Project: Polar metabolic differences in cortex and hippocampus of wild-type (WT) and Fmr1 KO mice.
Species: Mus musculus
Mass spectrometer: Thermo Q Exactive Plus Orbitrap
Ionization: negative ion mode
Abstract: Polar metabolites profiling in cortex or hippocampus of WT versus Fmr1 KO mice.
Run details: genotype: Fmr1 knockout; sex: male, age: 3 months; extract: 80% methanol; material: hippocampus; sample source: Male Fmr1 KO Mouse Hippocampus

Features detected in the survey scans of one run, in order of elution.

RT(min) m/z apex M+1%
1.45 98.849 4.3e4 -
1.45 797.535 4.2e4 -
1.45 261.646 4.0e4 -
1.45 97.625 3.9e4 -
1.45 90.061 3.8e4 -
1.45 425.258 3.3e4 -
1.45 224.027 3.1e4 -
1.45 391.753 3.0e4 56
1.45 589.366 2.6e5 62
1.45 418.266 1.2e5 -
1.45 407.785 8.8e4 59
1.45 585.330 6.9e4 28
1.45 596.472 6.9e4 57
1.45 403.753 6.8e4 -
1.45 690.399 6.6e4 -
1.45 353.216 6.5e4 17
1.45 423.751 6.2e4 43
1.45 349.242 5.7e4 -
1.45 519.273 5.6e4 55
1.45 297.047 4.6e4 -
1.45 390.746 3.4e4 44
1.47 690.905 3.1e5 76
1.47 171.067 2.7e5 -
1.47 121.051 2.5e5 -
1.47 133.051 2.4e5 -
1.47 136.050 2.2e5 -
1.47 186.078 1.8e5 -
1.47 163.062 1.8e5 -
1.47 239.060 1.7e5 -
1.47 107.024 1.6e5 -
1.47 85.827 1.4e5 -
1.47 198.078 1.2e5 -
1.47 149.046 9.4e4 -
1.47 160.051 9.0e4 -
1.47 673.482 8.7e4 47
1.47 370.279 8.0e4 -
1.47 513.237 7.9e4 -
1.47 406.777 7.6e4 26
1.47 774.530 7.5e4 -
1.47 161.082 7.3e4 -
1.47 202.073 7.1e4 -
1.47 817.582 6.9e4 -
1.47 135.055 6.5e4 -
1.47 780.524 6.4e4 -
1.47 158.046 5.5e4 -
1.47 149.009 5.1e4 -
1.47 191.057 4.4e4 -
1.47 224.094 4.1e4 -
1.47 255.100 3.6e4 -
1.47 308.198 3.4e4 -
1.47 321.211 2.5e5 -
1.47 477.226 1.1e5 -
1.47 355.322 7.3e4 -
1.47 419.257 6.3e4 31
1.47 435.288 6.2e4 26
1.47 692.410 4.8e4 -
1.47 496.234 3.8e4 51
1.47 609.324 3.2e4 -
1.49 863.611 2.9e5 -
1.49 165.040 2.7e5 -
1.49 81.044 1.4e5 -
1.49 563.281 1.1e5 61
1.49 470.254 8.5e4 57
1.49 483.227 7.2e4 55
1.49 125.034 7.0e4 -
1.49 821.546 6.7e4 -
1.49 689.897 6.4e4 -
1.49 225.089 6.0e4 -
1.49 165.077 5.3e4 -
1.49 407.257 4.7e4 -
1.49 515.265 3.3e4 -
1.50 513.739 6.5e4 47
1.50 228.089 4.5e4 -
1.50 463.211 3.3e4 -
1.52 952.500 3.3e5 116
1.52 85.772 3.2e5 -
1.52 457.247 3.0e5 44
1.52 802.439 2.7e5 90
1.52 85.827 2.6e5 -
1.52 497.242 2.6e5 66
1.52 471.262 2.3e5 -
1.52 757.917 2.2e5 49
1.52 223.028 1.8e5 -
1.52 892.617 1.5e5 44
1.52 937.478 1.4e5 81
1.52 816.576 1.3e5 -
1.52 965.516 1.1e5 60
1.52 85.883 1.1e5 -
1.52 104.278 9.4e4 -
1.52 876.627 9.1e4 -
1.52 283.251 9.1e4 -
1.52 313.079 7.5e4 -
1.52 85.771 6.9e4 -
1.52 852.581 6.4e4 -
1.52 590.311 5.7e4 -
1.52 297.280 3.6e4 -
1.52 468.239 2.9e5 53
1.52 311.296 1.4e5 -
1.52 321.220 7.5e4 -
1.52 461.735 6.3e4 -
1.52 625.655 5.8e4 -
1.54 101.997 3.0e5 -
1.54 481.246 1.8e5 89
1.54 836.453 1.4e5 80
1.54 864.618 1.2e5 -
1.54 283.248 1.0e5 -
1.54 444.239 5.1e4 45
1.54 296.296 4.1e4 -
1.54 388.158 3.1e4 -
1.54 255.367 3.0e4 -
1.55 381.232 6.7e4 -
1.55 472.266 4.6e4 -
1.55 311.187 3.8e4 -
1.57 307.195 1.4e5 -
1.57 103.612 8.0e4 -
1.57 785.441 7.0e4 -
1.57 510.292 6.0e4 -
1.57 254.249 3.8e4 -
1.57 469.747 3.3e4 -
1.57 304.236 2.2e5 -
1.57 557.300 1.8e5 36
1.57 327.190 1.1e5 -
1.57 327.233 1.1e5 -
1.57 625.320 7.4e4 -
1.57 511.305 5.1e4 -
1.57 437.222 5.1e4 -
1.57 686.421 5.0e4 -
1.57 435.206 4.9e4 -
1.57 363.241 3.7e4 -
1.59 313.165 2.8e5 25
1.59 353.200 2.8e5 19
1.59 928.469 1.5e5 -
1.59 397.226 1.4e5 24
1.59 410.238 1.3e5 39
1.59 313.175 1.2e5 -
1.59 960.029 1.0e5 -
1.59 153.991 9.0e4 -
1.59 477.728 7.2e4 -
1.59 282.280 5.5e4 -
1.59 255.101 5.2e4 -
1.59 749.432 5.2e4 -
1.59 300.263 5.1e4 -
1.59 485.279 5.0e4 -
1.59 255.244 1.2e5 -
1.59 531.273 1.2e5 -
1.59 255.251 7.5e4 -
1.59 441.252 5.4e4 -
1.59 342.265 5.4e4 -
1.59 481.314 3.5e4 -
1.59 255.259 3.4e4 -
1.59 672.406 3.1e4 -
1.61 337.133 3.1e5 23
1.61 103.501 2.9e5 -
1.61 958.517 2.3e5 71
1.61 509.289 2.2e5 -
1.61 327.180 2.1e5 23
1.61 229.372 1.8e5 -
1.61 229.498 1.6e5 -
1.61 910.476 1.6e5 122
1.61 620.661 1.6e5 99
1.61 362.237 1.5e5 -
1.61 229.623 1.1e5 -
1.61 270.252 1.0e5 -
1.61 390.269 9.5e4 -
1.61 608.321 8.9e4 -
1.61 103.500 8.7e4 -
1.61 483.274 8.0e4 -
1.61 325.148 7.8e4 -
1.61 101.023 7.7e4 -
1.61 358.242 6.9e4 -
1.61 97.149 6.8e4 -
1.61 308.162 6.7e4 -
1.61 254.221 6.2e4 -
1.61 339.164 5.4e4 -
1.61 342.247 3.9e4 -
1.62 323.169 1.1e5 -
1.62 323.190 6.9e4 -
1.62 610.645 6.9e4 111
1.62 383.292 5.6e4 -
1.62 335.189 5.5e4 -
1.62 322.214 4.9e4 -
1.62 388.253 4.7e4 -
1.62 450.184 4.5e4 -
1.62 321.174 3.5e4 -
1.64 103.557 2.8e5 -
1.64 640.400 2.0e5 38
1.64 746.035 1.7e5 82
1.64 103.613 1.6e5 -
1.64 555.273 1.3e5 42
1.64 295.137 1.1e5 -
1.64 471.764 1.0e5 -
1.64 294.651 9.8e4 -
1.64 522.237 7.8e4 -
1.64 152.995 6.3e4 -
1.64 103.669 6.3e4 -
1.64 458.756 4.7e4 -
1.64 679.344 4.0e4 -
1.64 239.201 4.0e4 -
1.64 251.132 3.8e4 -
1.64 307.159 2.8e5 -
